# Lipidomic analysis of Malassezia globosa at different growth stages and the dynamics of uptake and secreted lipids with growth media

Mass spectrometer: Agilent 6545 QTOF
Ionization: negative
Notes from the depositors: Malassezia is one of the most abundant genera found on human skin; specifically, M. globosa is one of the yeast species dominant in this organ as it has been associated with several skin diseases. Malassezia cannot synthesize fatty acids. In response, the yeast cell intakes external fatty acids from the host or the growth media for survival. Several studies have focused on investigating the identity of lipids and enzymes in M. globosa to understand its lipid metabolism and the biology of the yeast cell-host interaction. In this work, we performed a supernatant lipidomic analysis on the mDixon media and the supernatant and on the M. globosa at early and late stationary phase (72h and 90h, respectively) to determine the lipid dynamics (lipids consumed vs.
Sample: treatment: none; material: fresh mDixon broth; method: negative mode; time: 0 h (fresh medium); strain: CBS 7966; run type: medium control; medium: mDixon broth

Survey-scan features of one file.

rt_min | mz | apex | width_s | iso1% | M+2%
22.96 | 371.068 | 1.2e3 | 5 | - | -
22.97 | 161.004 | 9.6e2 | 5 | - | -
22.98 | 309.176 | 1.0e3 | 7 | - | -
22.99 | 235.023 | 9.9e2 | 4 | - | -
23.00 | 825.629 | 1.1e3 | 5 | 55 | -
23.00 | 146.012 | 1.0e3 | 7 | - | -
23.02 | 532.320 | 9.6e2 | 9 | - | -
23.02 | 118.997 | 1.1e3 | 3 | - | -
23.03 | 415.315 | 1.5e3 | 4 | - | -
23.03 | 530.321 | 1.4e3 | 24 | - | -
23.04 | 239.060 | 2.8e3 | 5 | - | -
23.05 | 313.079 | 2.0e3 | 5 | - | -
23.06 | 416.323 | 1.2e3 | 2 | - | -
23.06 | 265.149 | 1.5e3 | 3 | - | -
23.07 | 165.041 | 2.2e3 | 5 | - | -
23.07 | 218.929 | 1.3e3 | 7 | - | -
23.07 | 501.307 | 1.2e3 | 10 | - | -
23.08 | 174.007 | 1.3e3 | 2 | - | -
23.09 | 514.325 | 2.5e3 | 29 | - | -
23.09 | 516.324 | 1.7e3 | 25 | - | -
23.09 | 202.019 | 1.3e3 | 4 | - | -
23.10 | 756.627 | 1.1e3 | 17 | - | -
23.10 | 502.321 | 1.1e3 | 5 | - | -
23.12 | 443.351 | 2.1e3 | 14 | - | -
23.12 | 531.318 | 1.9e3 | 17 | - | -
23.12 | 186.956 | 1.0e3 | 4 | - | -
23.12 | 415.309 | 1.6e3 | 3 | - | -
23.13 | 559.315 | 1.1e3 | 10 | - | -
23.13 | 814.604 | 9.8e2 | 3 | - | -
23.16 | 559.329 | 1.0e3 | 4 | 43 | -
23.17 | 490.316 | 1.0e3 | 15 | - | -
23.20 | 103.002 | 2.7e3 | 9 | - | -
23.22 | 559.321 | 1.1e3 | 3 | - | -
23.22 | 157.013 | 1.4e3 | 9 | - | -
23.22 | 161.005 | 1.2e3 | 7 | - | -
23.23 | 415.321 | 2.1e3 | 5 | - | -
23.23 | 412.313 | 1.1e3 | 4 | - | -
23.23 | 261.004 | 1.3e3 | 9 | - | -
23.23 | 460.333 | 1.1e3 | 4 | - | -
23.25 | 509.317 | 2.5e3 | 7 | 35 | -
